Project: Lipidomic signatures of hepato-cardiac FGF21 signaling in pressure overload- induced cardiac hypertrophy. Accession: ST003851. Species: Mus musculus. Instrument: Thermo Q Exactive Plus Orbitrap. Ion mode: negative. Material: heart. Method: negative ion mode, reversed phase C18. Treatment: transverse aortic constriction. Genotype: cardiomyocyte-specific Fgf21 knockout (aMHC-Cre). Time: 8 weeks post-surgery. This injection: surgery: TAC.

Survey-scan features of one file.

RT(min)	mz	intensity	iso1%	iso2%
17.80	513.019	6.7e4	-	-
17.81	843.594	9.2e4	-	-
17.81	421.012	6.5e4	-	-
17.82	332.998	7.2e4	-	-
17.83	158.892	2.1e5	-	-
17.83	363.029	5.9e4	-	-
17.84	218.877	7.8e4	-	-
17.84	417.037	6.1e4	-	-
17.84	295.001	5.8e4	-	-
17.85	206.988	6.3e4	-	-
17.85	844.597	6.1e4	-	-
17.86	385.011	6.4e4	-	-
17.86	230.987	6.4e4	-	-
17.86	435.028	6.4e4	-	-
17.87	395.015	6.1e4	-	-
17.87	607.060	6.0e4	-	-
17.88	158.892	2.3e5	-	-
17.90	212.997	8.8e4	-	-
17.90	589.032	6.2e4	-	-
17.93	657.057	6.5e4	-	-
17.94	218.877	7.7e4	-	-
17.98	230.988	5.8e4	-	-
18.01	591.048	6.8e4	-	-
18.01	251.011	6.2e4	-	-
18.01	537.018	6.0e4	-	-
18.01	661.032	6.0e4	-	-
18.02	158.892	1.8e5	-	-
18.02	473.283	7.9e4	-	-
18.02	164.996	5.7e4	-	-
18.03	199.850	9.6e4	-	-
18.04	481.013	6.9e4	-	-
18.04	653.045	6.5e4	-	-
18.05	385.031	7.1e4	-	-
18.05	160.841	5.8e4	-	-
18.06	507.028	5.9e4	-	-
18.08	571.041	6.1e4	-	-
18.11	615.047	6.4e4	-	-
18.11	295.138	6.3e4	-	-
18.12	269.002	6.5e4	-	-
18.12	230.103	5.8e4	-	-
